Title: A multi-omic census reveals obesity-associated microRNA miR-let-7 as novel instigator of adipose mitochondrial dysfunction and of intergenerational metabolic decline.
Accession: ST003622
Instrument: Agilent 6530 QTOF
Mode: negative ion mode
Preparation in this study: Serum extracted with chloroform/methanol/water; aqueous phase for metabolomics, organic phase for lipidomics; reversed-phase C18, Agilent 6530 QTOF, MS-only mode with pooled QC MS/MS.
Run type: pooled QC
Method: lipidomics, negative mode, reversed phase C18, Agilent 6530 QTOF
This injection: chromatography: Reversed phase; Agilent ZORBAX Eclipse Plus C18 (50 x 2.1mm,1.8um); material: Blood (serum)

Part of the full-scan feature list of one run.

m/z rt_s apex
835.535 262 1.4e4
871.535 264 1.1e4
700.538 264 4.1e3
311.299 266 1.1e4
846.557 267 4.9e3
732.564 267 5.2e4
814.565 267 6.0e3
768.540 268 7.6e3
469.032 269 5.0e3
788.545 270 8.7e3
1426.839 270 4.3e3
313.083 271 3.7e3
545.017 271 3.4e3
446.379 271 1.5e4
387.029 272 1.1e4
239.062 272 5.4e3
445.371 272 7.0e3
239.094 272 4.3e3
337.314 273 9.3e3
519.371 273 5.7e3
812.546 274 3.3e3
761.583 274 1.1e5
843.585 274 1.4e4
747.523 274 8.7e3
687.545 274 3.6e3
171.031 275 1.5e4
925.588 275 4.7e3
1452.855 275 4.1e3
943.552 276 5.8e3
764.585 276 3.2e3
861.551 276 1.3e5
709.504 276 6.8e3
791.513 276 3.6e3
461.366 276 3.4e3
627.501 277 1.1e5
537.382 277 1.3e4
909.551 278 3.6e4
885.552 279 1.8e6
885.783 279 1.5e5
830.561 279 4.5e3
1131.558 279 3.9e3
1043.538 279 3.5e3
967.553 280 3.7e4
1065.523 280 3.5e3
1049.555 280 7.6e3
752.539 281 3.2e3
629.515 281 3.1e4
716.567 281 1.2e4
828.547 282 7.3e3
804.584 282 4.2e3
653.516 282 3.7e3
814.561 282 3.1e4
750.530 282 5.5e3
239.098 282 3.3e3
714.554 283 4.6e4
896.564 283 5.6e3
915.600 284 6.8e3
796.555 284 3.1e3
479.377 285 3.7e4
899.566 285 7.5e3
181.075 286 4.9e3
68.999 286 8.1e3
561.380 286 7.3e3
158.979 287 2.5e4
838.561 287 1.7e4
911.566 287 1.5e4
277.188 287 8.9e3
309.178 287 7.2e3
89.028 287 6.9e3
446.206 287 6.1e3
283.036 287 4.2e3
545.017 287 3.8e3
174.006 287 3.3e3
194.992 287 2.6e4
489.378 287 2.0e4
143.995 287 1.6e4
265.151 287 1.3e4
463.015 287 1.0e4
305.219 287 9.2e3
400.150 287 8.9e3
157.002 287 5.8e3
422.136 287 5.7e3
291.012 287 4.5e3
253.036 287 3.7e3
337.238 287 3.6e3
397.231 287 3.4e3
171.031 288 4.0e4
305.027 288 3.1e4
773.535 288 1.7e4
381.012 288 1.3e4
341.114 288 9.6e3
291.203 288 9.0e3
353.206 288 5.9e3
116.975 288 5.6e3
179.060 288 5.0e3
340.129 288 4.9e3
376.105 288 4.6e3
319.234 288 4.5e3
401.140 288 4.3e3
787.597 288 3.5e3
501.379 288 3.5e3
421.160 288 3.4e3
387.029 288 1.6e4
293.180 288 1.5e4
127.005 288 1.5e4
61.992 288 6.2e3
469.032 288 6.2e3
375.183 288 4.9e3
101.004 288 3.7e3
888.569 289 7.3e4
100.937 289 1.3e4
488.382 289 4.7e3
802.561 289 4.2e3
101.008 289 3.8e3
159.980 289 4.0e3
445.203 290 2.6e4
507.369 290 4.2e3
920.563 290 3.3e3
425.366 292 4.1e3
873.568 293 3.4e3
239.095 294 3.7e3
872.565 294 5.7e3
736.508 294 4.3e3
790.561 295 3.2e4
223.024 295 3.8e4
840.577 296 5.9e4
698.558 296 4.2e4
863.565 296 1.3e4
922.579 296 7.6e3
812.552 296 7.5e3
758.580 296 4.1e4
788.590 296 6.1e3
734.535 297 4.3e3
912.574 297 1.1e4
946.578 298 8.3e3
911.567 298 5.6e3
864.576 298 5.7e4
1028.582 298 3.2e3
59.079 299 3.6e3
970.577 299 3.5e3
828.577 300 3.6e3
239.098 302 4.3e3
1454.871 303 6.8e3
313.083 303 6.7e3
239.062 303 4.4e3
980.580 303 9.5e3
409.314 303 3.6e3
974.566 304 4.1e3
913.581 305 9.2e3
155.006 305 3.6e3
898.579 305 3.5e4
792.541 305 4.3e3
738.509 306 5.5e3
876.597 306 4.0e3
742.540 307 1.3e4
1574.132 307 1.1e4
816.578 307 8.1e5
846.587 307 9.0e3
802.560 307 6.1e3
775.550 307 3.6e3
870.554 308 8.7e3
786.510 308 5.7e3
1598.130 309 6.1e3
1622.132 310 6.7e3
234.980 310 3.7e3
864.577 310 3.0e5
870.576 310 7.7e3
894.566 310 6.4e3
790.545 310 5.7e3
918.550 310 3.6e3
840.578 311 4.9e5
946.580 311 1.1e4
804.574 311 3.9e3
1646.131 311 3.8e3
826.561 311 3.5e3
766.540 312 8.8e3
790.605 312 3.1e3
922.579 313 2.1e4
789.612 313 3.9e3
339.330 314 4.4e3
844.594 318 2.1e4
365.345 318 6.9e3
714.509 318 2.5e4
796.515 319 4.5e3
792.575 319 3.0e4
768.554 319 3.3e3
874.575 320 3.4e3
890.592 320 3.2e4
762.510 321 1.5e5
972.594 321 3.5e3
866.592 321 1.0e5
845.515 322 1.1e4
948.594 322 1.0e4
614.538 322 8.1e3
554.516 322 4.4e3
738.509 322 6.1e4
820.516 322 1.1e4
552.501 322 3.9e3
846.535 322 3.5e3
842.591 324 1.4e5
157.001 324 5.0e3
924.594 324 1.6e4
655.423 325 4.1e3
1006.597 325 4.0e3
582.512 325 3.6e3
565.449 325 3.5e3
239.098 326 3.7e3
830.592 327 1.2e4
637.470 327 4.9e3
740.524 329 2.7e4
878.599 330 4.4e3
745.557 330 3.8e3
848.592 330 5.4e3
976.582 330 3.8e3
870.530 331 5.3e3
822.558 331 3.8e3
818.593 331 4.0e5
788.524 331 4.2e4
744.555 331 7.4e3
854.592 331 6.7e3
872.565 331 4.7e3
824.580 331 4.1e3
794.553 331 3.8e3
804.578 331 3.5e3
764.524 332 8.2e4
1578.163 332 5.5e3
870.595 332 3.2e3
900.595 332 3.0e4
846.529 332 1.1e4
982.597 334 6.8e3
850.597 336 3.7e3
313.083 336 3.5e3
826.597 337 8.9e3
786.611 337 4.2e3
726.591 337 4.8e3
353.345 337 3.7e3
469.032 338 3.7e3
305.027 339 2.4e4
387.030 340 1.1e4
698.515 341 7.2e3
143.996 341 3.6e3
291.011 341 3.2e3
463.015 341 5.2e3
828.519 342 1.5e4
746.515 343 8.4e4
716.525 343 6.2e3
722.514 344 4.8e4
804.518 344 7.9e3
1008.612 344 7.3e3
852.612 344 7.3e3
626.539 345 3.3e3
700.529 345 3.3e3
596.528 346 4.8e4
830.557 346 6.3e3
1002.595 346 4.3e3
536.507 346 5.6e3
926.611 347 3.3e4
748.529 347 4.9e4
770.572 347 8.2e3
844.609 348 5.0e5
1630.193 348 6.4e3
898.584 348 5.6e3
874.617 348 4.5e3
724.527 349 1.4e4
892.608 350 7.2e4
898.605 350 4.7e3
832.601 350 3.5e3
1654.191 351 4.2e3
772.531 351 2.1e4
794.571 351 6.5e3
974.610 351 4.9e3
868.609 352 3.3e5
922.586 352 4.1e3
854.580 352 3.8e3
774.544 353 4.1e3
950.610 354 2.4e4
818.599 354 4.5e3
872.619 354 3.6e3
591.429 355 7.3e3
750.539 355 6.6e3
1032.613 355 5.5e3
817.640 355 3.2e3
804.612 356 3.8e3
742.540 358 4.5e4
895.625 359 6.4e3
824.543 359 9.3e3
820.606 360 1.2e4
367.361 361 1.8e4
598.543 361 9.6e3
449.363 361 3.9e3
790.540 361 2.4e4
848.545 362 1.9e4
563.438 362 3.3e3
766.541 362 9.6e4
930.555 362 3.3e3
642.569 362 3.2e3
952.626 364 1.2e4
870.623 364 7.5e4
473.402 365 4.2e4
1034.627 365 5.2e3
700.531 365 3.9e3
561.454 367 3.6e3
858.623 367 7.8e3
843.660 369 1.0e4
849.622 370 4.0e3
846.624 371 1.1e5
928.626 371 1.7e4
1010.628 372 6.5e3
882.625 373 3.7e3
1011.633 374 3.6e3
915.601 374 6.8e3
969.611 374 3.1e3
869.669 375 1.5e4
831.657 376 3.9e3
754.621 377 2.2e4
814.642 377 1.8e4
854.628 377 4.0e3
790.596 377 3.9e3
59.080 377 3.5e3
487.382 378 4.9e3
381.376 379 7.3e3
561.454 381 4.2e3
726.545 381 8.4e3
857.672 381 5.8e3
856.552 382 8.8e3
774.545 382 5.0e4
744.557 382 4.7e3
780.637 383 2.7e4
840.657 383 2.1e4
843.648 383 3.4e3
59.080 383 3.3e3
818.613 384 4.3e3
858.668 384 3.7e3
750.545 384 4.0e4
922.658 384 5.5e3
728.560 385 9.9e3
832.551 385 7.2e3
816.647 386 1.2e4
776.560 387 4.3e4
858.566 387 8.4e3
754.585 387 3.2e3
624.558 388 7.4e3
265.152 388 3.4e3
752.560 388 2.8e4
954.642 388 3.4e3
834.564 389 5.7e3
872.640 389 1.6e4
621.476 390 5.6e3
842.671 392 2.1e4
844.647 392 4.5e3
896.642 393 1.1e4
927.678 395 9.2e3
920.642 395 4.8e3
845.676 396 4.7e4
605.480 396 2.0e4
778.575 396 8.4e3
866.672 396 1.1e4
1009.679 396 3.7e3
806.651 397 1.4e4
59.080 397 3.8e3
800.663 399 1.8e4
768.637 399 1.2e4
882.640 399 3.8e3
871.691 400 6.0e4
953.694 400 1.1e4
828.661 400 9.8e3
848.646 400 4.7e3
1035.695 401 4.8e3
802.665 401 3.3e3
224.029 402 3.6e3
854.673 403 4.9e3
794.652 403 6.6e3
798.649 404 5.0e3
826.678 404 1.4e4
728.562 404 3.1e3
670.600 406 3.8e3
830.670 407 7.0e3
395.392 408 6.6e3
824.662 409 3.1e3
730.577 409 6.6e3
676.588 410 3.1e3
874.664 411 4.8e3
859.690 416 9.0e3
828.657 417 5.6e3
782.652 418 1.1e5
842.673 418 8.0e4
818.628 418 3.2e4
864.654 418 5.6e3
579.396 418 4.5e3
896.645 418 3.4e4
942.641 418 6.2e3
924.675 419 2.5e4
873.688 419 8.0e3
902.694 419 6.7e3
814.677 419 4.8e3
845.653 420 2.0e4
922.660 422 1.7e4
950.691 422 1.3e4
968.651 422 4.7e3
928.707 422 3.9e3
